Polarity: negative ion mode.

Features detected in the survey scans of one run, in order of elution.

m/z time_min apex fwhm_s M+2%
162.982 8.73 1.5e1 4 -
164.838 8.73 1.2e1 6 -
125.874 8.74 4.1e1 45 -
172.829 8.74 3.3e1 4 -
197.810 8.76 4.6e1 9 -
122.897 8.76 1.1e1 3 -
123.878 8.76 5.1e0 3 -
137.010 8.77 3.5e1 12 -
100.933 8.77 1.5e1 7 -
183.015 8.77 1.2e1 4 -
136.869 8.77 1.0e1 4 -
168.837 8.78 2.3e1 8 -
138.868 8.79 6.7e0 6 -
187.853 8.79 6.0e0 2 -
103.924 8.79 1.1e1 6 -
134.895 8.79 8.5e0 4 -
134.874 8.79 7.4e0 6 -
177.842 8.79 5.1e0 5 -
168.833 8.81 2.7e1 4 -
216.849 8.81 5.1e0 4 -
122.891 8.81 5.1e0 3 -
173.867 8.82 8.1e0 8 -
134.994 8.83 9.0e0 6 -
162.841 8.85 3.4e1 6 -
135.907 8.85 6.9e0 7 -
115.919 8.87 3.3e1 51 -
199.802 8.87 2.4e1 9 -
199.851 8.87 8.6e0 7 -
195.812 8.89 3.8e1 5 -
118.927 8.89 1.0e1 3 -
206.972 8.89 1.0e1 7 -
122.894 8.89 8.1e0 4 -
179.845 8.90 5.1e0 4 -
137.005 8.90 3.7e1 9 -
114.939 8.90 8.1e0 4 -
168.835 8.91 3.1e1 15 -
159.868 8.91 1.4e1 5 -
100.933 8.91 1.1e1 5 -
151.876 8.91 6.1e0 5 -
174.829 8.92 2.0e1 17 -
103.919 8.93 1.4e1 3 -
176.824 8.93 6.1e0 5 -
134.894 8.94 2.2e1 6 -
122.890 8.94 8.1e0 4 -
170.835 8.95 4.6e1 9 -
145.931 8.95 1.2e1 4 -
160.840 8.95 3.0e1 3 -
162.983 8.95 1.2e1 7 -
207.840 8.95 6.1e0 7 -
141.876 8.96 5.1e0 5 -
134.982 8.97 6.1e0 3 -
199.801 9.00 1.6e1 6 -
187.851 9.01 5.1e0 8 -
134.892 9.01 2.1e1 4 -
141.870 9.03 1.5e1 8 -
528.094 9.04 1.4e1 5 -
195.811 9.05 3.2e1 7 -
159.872 9.05 1.4e1 5 -
161.870 9.06 1.7e1 7 -
157.865 9.06 1.0e1 5 -
122.894 9.06 9.9e0 7 -
136.872 9.06 9.3e0 4 -
512.026 9.07 1.6e1 4 -
221.153 9.08 2.0e1 4 -
510.022 9.08 1.7e1 4 -
117.928 9.09 2.1e1 30 -
510.030 9.09 1.6e1 9 -
146.939 9.09 1.2e1 6 -
199.808 9.10 1.3e1 4 -
151.879 9.10 6.1e0 4 -
129.868 9.11 7.1e0 5 -
162.837 9.12 2.8e1 7 -
174.830 9.12 2.2e1 5 -
159.867 9.12 1.8e1 9 -
501.140 9.12 1.0e1 7 -
177.851 9.12 1.2e1 5 -
522.059 9.12 1.0e1 6 -
164.841 9.13 1.1e1 2 -
511.111 9.13 8.1e0 4 -
178.972 9.13 7.1e0 5 -
143.861 9.15 7.1e0 5 -
100.931 9.16 1.9e1 7 -
206.971 9.16 8.1e0 5 -
184.863 9.16 6.1e0 5 -
169.895 9.16 5.6e0 5 -
438.100 9.17 6.1e0 6 -
237.108 9.17 6.1e0 5 -
520.056 9.17 2.0e1 9 -
174.825 9.20 2.1e1 5 -
447.136 9.20 5.1e0 4 -
199.849 9.23 9.1e0 4 -
168.838 9.24 3.7e1 15 -
183.016 9.24 1.5e1 7 -
151.873 9.24 6.1e0 4 -
101.941 9.24 6.1e0 7 -
199.856 9.26 9.1e0 4 -
134.990 9.26 8.1e0 9 -
112.986 9.26 6.1e0 4 -
180.873 9.26 6.1e0 5 -
118.927 9.26 5.4e0 2 -
136.871 9.27 1.4e1 7 -
178.858 9.27 1.0e1 4 -
118.992 9.27 7.1e0 10 -
172.835 9.28 3.3e1 6 -
115.920 9.28 3.2e1 20 -
531.093 9.28 2.1e1 4 -
160.844 9.29 3.7e1 9 -
168.835 9.29 2.5e1 4 -
162.836 9.31 3.6e1 3 -
163.841 9.32 8.9e0 5 -
164.836 9.33 1.8e1 9 -
162.983 9.33 1.1e1 12 -
318.723 9.33 9.1e0 4 -
174.830 9.34 2.3e1 7 -
531.083 9.34 2.0e1 3 -
161.863 9.34 1.9e1 13 -
141.865 9.34 1.1e1 4 -
125.876 9.34 3.9e1 10 -
122.897 9.34 6.1e0 6 -
511.089 9.35 1.1e1 6 -
100.933 9.36 1.8e1 8 -
339.198 9.36 9.1e0 3 -
521.070 9.36 5.1e0 5 -
170.833 9.37 5.1e1 17 -
168.836 9.37 4.0e1 11 -
103.918 9.37 1.4e1 17 -
143.866 9.37 1.3e1 7 -
172.833 9.38 4.6e1 3 -
368.978 9.38 3.3e1 5 -
195.809 9.39 3.9e1 9 -
141.870 9.39 1.5e1 2 -
125.871 9.39 3.3e1 7 -
138.870 9.39 1.2e1 5 -
134.982 9.39 1.0e1 5 -
157.863 9.40 9.1e0 3 -
153.877 9.40 6.1e0 3 -
173.869 9.43 9.7e0 3 -
118.934 9.44 1.2e1 4 -
162.840 9.45 4.4e1 13 -
122.893 9.45 9.4e0 3 -
236.103 9.47 2.0e1 5 -
177.851 9.47 6.5e0 3 -
151.880 9.48 7.1e0 8 -
172.833 9.49 4.2e1 7 -
293.178 9.49 1.2e1 5 -
173.865 9.50 1.0e1 4 -
159.868 9.50 1.1e1 5 -
206.825 9.50 5.1e0 4 -
125.875 9.51 3.9e1 4 -
100.932 9.52 1.9e1 6 -
161.864 9.52 1.5e1 2 -
117.932 9.53 1.9e1 6 -
162.988 9.54 9.1e0 4 -
174.871 9.55 1.0e1 4 -
118.937 9.55 6.1e0 5 -
140.872 9.56 7.1e0 5 -
170.833 9.56 4.9e1 14 -
122.894 9.57 9.1e0 5 -
117.927 9.58 2.6e1 11 -
102.950 9.58 1.9e1 6 -
178.973 9.58 1.0e1 3 -
190.921 9.58 6.1e0 4 -
199.808 9.60 3.1e1 10 -
136.870 9.61 1.3e1 4 -
114.937 9.61 1.1e1 4 -
122.888 9.61 4.6e0 9 -
134.872 9.62 1.2e1 4 -
208.827 9.62 1.0e1 5 -
162.837 9.64 4.3e1 11 -
102.946 9.64 2.1e1 3 -
143.868 9.64 1.8e1 2 -
314.728 9.64 9.1e0 3 -
324.756 9.64 7.1e0 3 -
168.837 9.65 3.2e1 8 -
368.975 9.65 3.1e1 18 -
153.868 9.65 9.9e0 5 -
141.869 9.66 1.4e1 5 -
395.237 9.66 1.0e1 6 -
128.872 9.66 8.1e0 4 -
123.900 9.66 5.1e0 5 -
103.914 9.67 1.2e1 4 -
172.830 9.67 4.8e1 11 -
174.831 9.67 2.8e1 6 -
265.182 9.67 5.1e0 2 -
155.865 9.67 5.1e0 3 -
179.839 9.68 9.1e0 8 -
101.942 9.69 1.0e1 3 -
128.930 9.69 6.6e0 5 -
125.928 9.70 5.1e0 7 -
103.922 9.72 1.1e1 4 -
118.930 9.72 8.4e0 6 -
112.983 9.72 7.1e0 12 -
160.842 9.73 5.3e1 58 -
129.868 9.73 5.1e0 5 -
100.933 9.74 1.7e1 8 -
134.988 9.74 8.1e0 6 -
174.826 9.75 2.7e1 4 -
332.755 9.75 5.1e0 4 -
163.859 9.76 1.5e1 5 -
114.932 9.76 7.4e0 7 -
207.830 9.77 5.1e0 8 -
125.873 9.78 4.6e1 16 -
117.930 9.78 1.8e1 19 -
141.866 9.78 1.6e1 5 -
146.938 9.79 1.3e1 5 -
314.724 9.79 7.1e0 7 -
143.866 9.81 1.4e1 11 -
103.917 9.81 1.0e1 6 -
207.830 9.81 5.1e0 8 -
129.872 9.82 1.0e1 4 -
127.871 9.83 3.4e1 17 -
102.947 9.83 2.2e1 15 -
151.876 9.83 1.0e1 6 -
134.877 9.83 1.8e1 3 -
114.937 9.83 1.3e1 8 -
134.984 9.83 7.1e0 12 -
195.810 9.84 5.9e1 22 -
158.848 9.84 7.3e0 5 -
127.867 9.86 2.5e1 5 -
141.871 9.86 1.9e1 10 -
187.857 9.86 1.1e1 6 -
198.804 9.86 5.1e0 5 -
205.831 9.86 4.3e0 4 -
162.839 9.87 5.4e1 40 -
138.869 9.87 1.3e1 6 -
330.755 9.88 7.1e0 3 -
313.798 9.88 4.6e0 5 -
201.809 9.89 1.2e1 3 -
112.980 9.89 8.1e0 5 -
164.838 9.89 2.1e1 11 -
168.836 9.90 3.4e1 14 -
161.868 9.90 1.3e1 7 -
118.991 9.90 9.1e0 5 -
178.829 9.90 5.1e0 3 -
166.834 9.91 5.1e0 4 -
163.865 9.92 9.1e0 4 -
151.879 9.92 7.9e0 4 -
103.918 9.94 7.1e0 3 -
183.012 9.94 1.5e1 6 -
174.830 9.95 2.4e1 5 -
146.942 9.95 1.2e1 6 -
134.885 9.96 2.7e1 7 -
178.976 9.97 6.7e0 7 -
122.898 9.98 1.2e1 5 -
153.870 9.98 8.6e0 5 -
316.731 9.99 9.1e0 4 -
187.852 10.00 9.9e0 4 -
168.836 10.02 3.7e1 6 -
103.918 10.03 1.1e1 5 -
162.981 10.03 1.1e1 3 -
137.896 10.03 5.1e0 5 -
141.867 10.04 1.2e1 5 -
174.831 10.05 2.5e1 5 -
183.014 10.05 1.2e1 7 -
101.943 10.05 1.1e1 4 -
115.919 10.06 3.7e1 37 -
100.931 10.06 2.0e1 9 -
114.934 10.06 1.2e1 3 -
122.892 10.06 7.1e0 4 -
241.800 10.06 6.1e0 5 -
136.878 10.08 2.3e1 5 -
127.872 10.09 3.2e1 9 -
157.865 10.10 9.1e0 5 -
205.843 10.10 5.1e0 2 -
199.805 10.10 3.8e1 15 -
164.835 10.10 2.3e1 15 -
137.009 10.11 3.4e1 43 -
179.840 10.11 1.3e1 6 -
118.901 10.11 5.7e0 6 -
122.889 10.12 5.1e0 5 -
138.871 10.13 1.2e1 11 -
176.849 10.13 6.6e0 4 -
141.872 10.14 1.8e1 7 -
173.869 10.14 1.3e1 5 -
145.931 10.16 9.1e0 8 -
129.862 10.16 6.1e0 5 -
181.837 10.16 5.1e0 4 -
297.741 10.16 1.1e1 5 -
118.926 10.16 9.1e0 3 -
118.994 10.17 9.1e0 8 -
100.929 10.19 2.0e1 8 -
249.157 10.19 1.4e1 4 -
134.869 10.19 7.1e0 5 -
177.853 10.20 1.0e1 3 -
145.935 10.20 6.1e0 4 -
162.986 10.20 6.1e0 4 -
153.870 10.20 5.1e0 6 -
182.857 10.21 7.1e0 4 -
100.934 10.21 2.0e1 4 -
123.902 10.21 5.7e0 7 -
135.903 10.22 7.1e0 9 -
123.898 10.23 6.1e0 6 -
141.866 10.25 2.1e1 2 -
117.928 10.25 2.0e1 13 -
163.842 10.25 8.4e0 2 -
183.016 10.27 1.3e1 7 -
314.733 10.27 1.1e1 6 -
129.871 10.27 1.0e1 5 -
178.973 10.27 6.1e0 3 -
127.872 10.28 3.3e1 6 -
164.837 10.29 2.2e1 2 -
177.845 10.30 1.1e1 6 -
173.868 10.30 8.7e0 5 -
112.987 10.30 8.1e0 5 -
151.885 10.31 7.1e0 4 -
179.837 10.32 4.8e0 5 -
100.931 10.32 2.5e1 7 -
103.920 10.32 1.1e1 8 -
102.947 10.33 1.8e1 7 -
199.805 10.34 4.1e1 8 -
201.809 10.34 1.3e1 3 -
161.860 10.35 1.6e1 7 -
265.149 10.35 8.1e0 3 -
241.787 10.35 7.1e0 5 -
162.841 10.36 5.8e1 20 -
485.279 10.36 8.6e0 5 -
134.889 10.37 2.6e1 11 -
173.874 10.38 7.1e0 5 -
172.831 10.38 4.7e1 26 -
174.831 10.38 3.0e1 19 -
164.835 10.38 2.0e1 4 -
141.867 10.39 1.7e1 13 -
206.977 10.40 1.0e1 9 -
160.842 10.41 5.7e1 10 -
100.927 10.41 1.8e1 4 -
117.929 10.42 2.2e1 9 -
199.808 10.44 3.8e1 4 -
138.871 10.44 1.6e1 4 -
241.791 10.44 7.1e0 5 -
126.882 10.44 6.9e0 4 -
418.976 10.45 1.7e1 4 -
405.291 10.45 7.9e0 7 -
163.873 10.45 5.1e0 5 -
125.875 10.47 4.0e1 4 -
140.864 10.47 9.0e0 3 -
316.733 10.48 9.1e0 4 -
125.872 10.51 4.1e1 4 -
137.007 10.51 3.4e1 18 -
161.866 10.51 2.0e1 5 -
136.874 10.51 1.8e1 7 -
100.932 10.51 1.6e1 11 -
143.867 10.51 1.5e1 8 -
114.932 10.51 1.0e1 6 -
103.920 10.51 9.1e0 6 -
102.946 10.53 2.3e1 5 -
118.934 10.54 5.1e0 5 -
117.927 10.55 2.1e1 6 -
177.843 10.55 1.0e1 5 -
174.828 10.56 2.4e1 4 -
153.872 10.56 7.1e0 9 -
134.990 10.57 6.1e0 5 -
127.869 10.58 2.6e1 5 -
265.147 10.58 9.8e0 4 -
159.864 10.60 1.3e1 7 -
135.897 10.60 7.3e0 5 -
124.889 10.60 5.1e0 5 -
170.835 10.61 5.4e1 5 -
141.871 10.61 1.4e1 6 -
184.856 10.61 5.3e0 5 -
188.850 10.61 5.1e0 3 -
125.873 10.62 3.9e1 16 -
112.984 10.62 5.1e0 9 -
161.863 10.63 1.4e1 6 -
138.871 10.63 1.2e1 15 -
127.872 10.64 2.2e1 3 -
145.926 10.64 1.0e1 4 -
143.863 10.65 9.1e0 4 -
199.803 10.65 4.3e1 10 -
179.840 10.65 1.7e1 4 -
339.200 10.65 1.1e1 5 -
316.723 10.66 9.4e0 5 -
103.919 10.66 9.1e0 4 -
405.260 10.67 1.3e1 5 -
601.101 10.67 8.1e0 8 -
137.010 10.68 3.3e1 4 -
129.867 10.68 7.1e0 4 -
195.813 10.69 5.8e1 8 -
100.935 10.69 1.2e1 7 -
379.224 10.69 5.1e0 4 -
102.948 10.70 1.8e1 11 -
100.927 10.70 1.8e1 7 -
180.860 10.70 1.1e1 3 -
174.829 10.71 2.2e1 7 -
118.991 10.71 9.1e0 6 -
405.268 10.71 1.3e1 4 -
115.920 10.72 4.1e1 44 -
128.876 10.72 7.1e0 2 -
170.836 10.73 5.4e1 4 -
118.927 10.74 1.0e1 3 -
134.989 10.75 1.1e1 7 -
136.902 10.75 1.0e1 3 -
157.863 10.76 9.3e0 9 -
178.975 10.76 9.1e0 4 -
127.869 10.77 3.5e1 27 -
182.862 10.77 1.0e1 4 -
162.980 10.77 7.1e0 5 -
209.838 10.77 6.1e0 3 -
174.831 10.78 3.1e1 17 -
144.905 10.78 7.1e0 5 -
418.975 10.79 1.5e1 6 -
